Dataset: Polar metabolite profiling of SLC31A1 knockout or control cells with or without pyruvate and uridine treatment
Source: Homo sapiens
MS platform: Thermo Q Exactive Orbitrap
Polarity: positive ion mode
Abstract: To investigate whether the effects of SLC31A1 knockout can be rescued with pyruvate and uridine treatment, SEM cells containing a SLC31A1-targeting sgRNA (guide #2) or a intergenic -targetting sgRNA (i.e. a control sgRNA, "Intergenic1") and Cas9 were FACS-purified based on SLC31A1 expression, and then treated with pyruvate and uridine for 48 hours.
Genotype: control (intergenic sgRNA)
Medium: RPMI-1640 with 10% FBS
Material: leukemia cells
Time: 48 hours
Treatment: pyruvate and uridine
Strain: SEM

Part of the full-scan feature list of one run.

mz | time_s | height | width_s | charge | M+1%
179.081 | 227 | 1.3e5 | 25 | - | -
176.092 | 227 | 1.1e5 | 54 | - | -
168.089 | 227 | 4.3e4 | 59 | - | -
371.314 | 227 | 4.2e4 | 87 | - | -
144.175 | 227 | 4.2e4 | 66 | - | -
206.083 | 227 | 4.1e4 | 34 | - | -
143.154 | 227 | 3.7e4 | 46 | - | -
375.091 | 227 | 3.3e4 | 6 | - | -
267.097 | 227 | 3.2e4 | 18 | - | -
311.178 | 227 | 3.1e4 | 21 | - | -
278.113 | 227 | 2.9e4 | 16 | - | -
843.938 | 229 | 1.3e5 | 43 | - | -
90.108 | 229 | 6.2e4 | 16 | - | -
446.227 | 229 | 4.7e4 | 10 | - | -
241.150 | 229 | 4.5e4 | 44 | - | -
187.180 | 229 | 4.0e4 | 25 | - | -
811.598 | 229 | 3.8e4 | 12 | - | -
721.501 | 229 | 3.8e4 | 32 | - | -
414.229 | 229 | 3.6e4 | 10 | - | -
444.378 | 229 | 3.6e4 | 16 | - | -
272.076 | 229 | 2.8e4 | 10 | - | -
181.090 | 230 | 2.9e5 | 37 | - | -
257.185 | 230 | 8.9e4 | 19 | - | -
199.071 | 230 | 3.8e4 | 78 | - | -
277.200 | 230 | 3.6e4 | 127 | - | -
215.066 | 232 | 7.8e4 | 46 | - | -
140.126 | 232 | 4.4e4 | 24 | - | -
225.087 | 232 | 3.0e4 | 12 | - | -
369.109 | 233 | 5.0e4 | 37 | - | -
162.055 | 233 | 3.0e4 | 16 | - | -
385.069 | 233 | 3.0e4 | 12 | - | -
257.062 | 235 | 2.4e5 | 63 | - | -
869.937 | 235 | 9.2e4 | 93 | - | -
256.969 | 235 | 7.9e4 | 9 | - | -
90.108 | 235 | 6.3e4 | 10 | - | -
285.053 | 235 | 6.0e4 | 19 | - | -
185.165 | 235 | 3.4e4 | 44 | - | -
159.113 | 235 | 2.7e4 | 10 | - | -
164.055 | 236 | 7.8e4 | 21 | - | -
257.054 | 236 | 6.0e4 | 21 | - | -
298.102 | 236 | 3.7e4 | 59 | - | -
308.279 | 236 | 3.6e4 | 24 | - | -
492.985 | 236 | 2.7e4 | 47 | - | -
269.076 | 238 | 6.1e4 | 24 | - | -
216.106 | 238 | 3.7e4 | 58 | - | -
331.112 | 238 | 3.1e4 | 12 | - | -
136.039 | 238 | 2.9e4 | 10 | - | -
842.943 | 239 | 1.6e5 | 49 | - | -
146.045 | 239 | 7.4e4 | 19 | - | -
214.119 | 239 | 4.9e4 | 16 | - | -
446.222 | 239 | 4.8e4 | 13 | - | -
396.978 | 239 | 4.7e4 | 15 | - | -
258.061 | 239 | 4.5e4 | 59 | - | -
228.087 | 239 | 3.4e4 | 7 | - | -
326.252 | 239 | 3.0e4 | 10 | - | -
157.097 | 240 | 3.5e5 | 35 | 1 | 12
411.942 | 240 | 9.0e4 | 54 | - | -
870.939 | 240 | 4.8e4 | 52 | 1 | 70
830.901 | 240 | 4.2e4 | 50 | - | -
237.087 | 240 | 3.9e4 | 35 | - | -
126.074 | 240 | 3.5e4 | 50 | - | -
139.039 | 240 | 3.4e4 | 24 | - | -
203.062 | 240 | 3.1e4 | 98 | - | -
156.138 | 240 | 3.0e4 | 28 | - | -
747.568 | 240 | 2.7e4 | 10 | - | -
414.224 | 242 | 5.0e4 | 24 | - | -
231.069 | 242 | 3.4e4 | 9 | - | -
192.138 | 243 | 3.7e4 | 19 | - | -
384.294 | 243 | 3.1e4 | 24 | - | -
444.378 | 243 | 3.0e4 | 7 | - | -
156.085 | 243 | 3.0e4 | 31 | - | -
154.044 | 243 | 2.8e4 | 12 | - | -
158.190 | 245 | 5.3e4 | 65 | - | -
114.066 | 246 | 2.7e5 | 6 | - | -
243.061 | 246 | 8.4e4 | 56 | - | -
844.940 | 246 | 4.4e4 | 53 | - | -
90.218 | 246 | 4.3e4 | 32 | - | -
257.102 | 246 | 3.8e4 | 18 | - | -
90.217 | 246 | 3.7e4 | 24 | - | -
90.547 | 246 | 3.2e4 | 47 | - | -
150.128 | 246 | 3.0e4 | 12 | - | -
332.097 | 246 | 2.9e4 | 40 | - | -
174.076 | 248 | 2.2e5 | 87 | - | -
252.098 | 248 | 4.5e4 | 19 | - | -
356.107 | 248 | 3.5e4 | 52 | - | -
355.004 | 248 | 3.5e4 | 13 | - | -
286.091 | 249 | 1.6e5 | 38 | - | -
365.089 | 249 | 3.3e4 | 27 | - | -
232.118 | 249 | 3.0e4 | 25 | - | -
294.116 | 249 | 2.9e4 | 61 | - | -
278.086 | 251 | 7.7e4 | 28 | - | -
110.060 | 251 | 4.8e4 | 13 | - | -
306.081 | 251 | 4.2e4 | 30 | - | -
140.034 | 251 | 3.5e4 | 38 | - | -
403.303 | 251 | 3.0e4 | 16 | - | -
217.082 | 251 | 2.9e4 | 34 | - | -
262.201 | 252 | 4.7e4 | 27 | - | -
137.059 | 252 | 4.0e4 | 30 | - | -
164.082 | 252 | 3.6e4 | 12 | - | -
188.129 | 252 | 3.0e4 | 40 | - | -
152.090 | 252 | 3.0e4 | 28 | - | -
445.730 | 252 | 2.9e4 | 18 | - | -
142.086 | 252 | 2.8e4 | 13 | - | -
243.049 | 252 | 2.7e4 | 18 | - | -
74.060 | 255 | 1.7e5 | 25 | - | -
148.087 | 255 | 6.4e4 | 21 | - | -
251.102 | 255 | 3.7e4 | 12 | - | -
192.138 | 255 | 3.3e4 | 46 | - | -
156.102 | 255 | 3.3e4 | 50 | - | -
347.107 | 255 | 3.3e4 | 33 | - | -
100.076 | 255 | 3.3e4 | 9 | - | -
151.050 | 255 | 3.1e4 | 21 | - | -
334.112 | 255 | 2.9e4 | 21 | - | -
178.035 | 255 | 2.8e4 | 53 | - | -
254.108 | 255 | 2.8e4 | 19 | - | -
144.982 | 257 | 2.9e5 | 15 | - | -
128.034 | 257 | 6.9e4 | 24 | - | -
210.043 | 257 | 5.3e4 | 46 | - | -
272.076 | 257 | 3.3e4 | 33 | - | -
210.133 | 257 | 2.8e4 | 22 | - | -
215.102 | 258 | 2.9e5 | 68 | - | -
352.319 | 258 | 4.9e4 | 75 | - | -
245.065 | 258 | 2.9e4 | 28 | - | -
184.108 | 260 | 6.6e4 | 44 | - | -
90.218 | 260 | 3.8e4 | 15 | - | -
158.045 | 260 | 3.4e4 | 33 | - | -
159.113 | 260 | 3.2e4 | 49 | - | -
168.123 | 260 | 2.9e4 | 46 | - | -
90.547 | 261 | 2.8e4 | 25 | - | -
482.404 | 261 | 2.8e4 | 28 | - | -
218.138 | 263 | 8.1e4 | 30 | - | -
414.042 | 263 | 6.5e4 | 37 | - | -
403.004 | 263 | 3.9e4 | 55 | - | -
256.964 | 263 | 3.8e4 | 16 | - | -
256.082 | 263 | 3.2e4 | 31 | - | -
193.143 | 263 | 2.9e4 | 89 | - | -
140.126 | 263 | 2.9e4 | 43 | - | -
113.034 | 264 | 2.9e4 | 30 | - | -
457.144 | 267 | 2.8e4 | 34 | - | -
212.103 | 269 | 2.1e5 | 22 | 1 | 9
576.003 | 269 | 5.1e4 | 40 | - | -
415.036 | 269 | 3.2e4 | 18 | - | -
158.117 | 270 | 1.1e5 | 33 | - | -
187.180 | 272 | 1.6e5 | 19 | - | -
413.786 | 272 | 4.9e4 | 35 | - | -
167.093 | 272 | 3.0e4 | 18 | - | -
136.112 | 273 | 3.3e4 | 70 | - | -
301.102 | 275 | 6.3e4 | 114 | - | -
300.107 | 275 | 2.8e4 | 13 | - | -
149.064 | 276 | 1.3e5 | 81 | - | -
312.114 | 276 | 2.8e4 | 53 | - | -
150.065 | 276 | 2.8e4 | 37 | - | -
413.993 | 277 | 3.3e5 | 27 | - | -
413.982 | 277 | 3.3e5 | 6 | - | -
230.113 | 277 | 1.1e5 | 22 | - | -
414.229 | 277 | 6.1e4 | 36 | - | -
205.071 | 277 | 3.3e4 | 40 | - | -
394.351 | 277 | 2.7e4 | 18 | - | -
229.154 | 279 | 3.8e4 | 34 | - | -
400.253 | 279 | 2.9e4 | 30 | - | -
233.113 | 280 | 3.4e4 | 47 | - | -
157.170 | 280 | 3.1e4 | 37 | - | -
411.943 | 280 | 2.7e4 | 21 | - | -
175.116 | 283 | 3.9e4 | 21 | - | -
168.065 | 285 | 2.7e5 | 33 | 1 | 10
89.995 | 285 | 1.4e5 | 6 | - | -
187.108 | 285 | 9.6e4 | 39 | - | -
413.959 | 285 | 5.6e4 | 12 | - | -
207.113 | 285 | 4.4e4 | 27 | - | -
240.142 | 285 | 3.5e4 | 75 | - | -
414.058 | 285 | 3.1e4 | 19 | - | -
940.001 | 285 | 2.7e4 | 28 | - | -
178.118 | 285 | 2.7e4 | 30 | - | -
379.971 | 286 | 9.4e4 | 62 | - | -
111.081 | 286 | 8.7e4 | 30 | - | -
118.065 | 286 | 7.7e4 | 31 | - | -
414.232 | 286 | 6.8e4 | 12 | - | -
222.122 | 286 | 3.8e4 | 50 | - | -
190.086 | 286 | 3.6e4 | 24 | - | -
128.107 | 286 | 2.8e4 | 31 | - | -
199.116 | 288 | 5.4e4 | 24 | - | -
350.985 | 288 | 3.0e4 | 61 | - | -
128.101 | 289 | 2.7e5 | 30 | - | -
90.218 | 289 | 6.3e4 | 58 | - | -
152.107 | 289 | 5.0e4 | 24 | - | -
173.038 | 289 | 3.6e4 | 27 | - | -
300.201 | 289 | 3.4e4 | 31 | - | -
169.085 | 289 | 2.8e4 | 37 | - | -
217.140 | 291 | 8.7e4 | 28 | - | -
418.007 | 291 | 6.5e4 | 65 | - | -
184.097 | 291 | 5.9e4 | 108 | - | -
176.105 | 291 | 5.3e4 | 12 | - | -
140.079 | 291 | 5.0e4 | 33 | - | -
158.090 | 291 | 4.3e4 | 25 | - | -
142.050 | 294 | 1.4e5 | 73 | - | -
217.070 | 294 | 6.0e4 | 139 | - | -
380.963 | 294 | 5.5e4 | 39 | - | -
414.050 | 294 | 4.9e4 | 15 | - | -
176.106 | 294 | 4.3e4 | 25 | - | -
103.054 | 294 | 3.9e4 | 31 | - | -
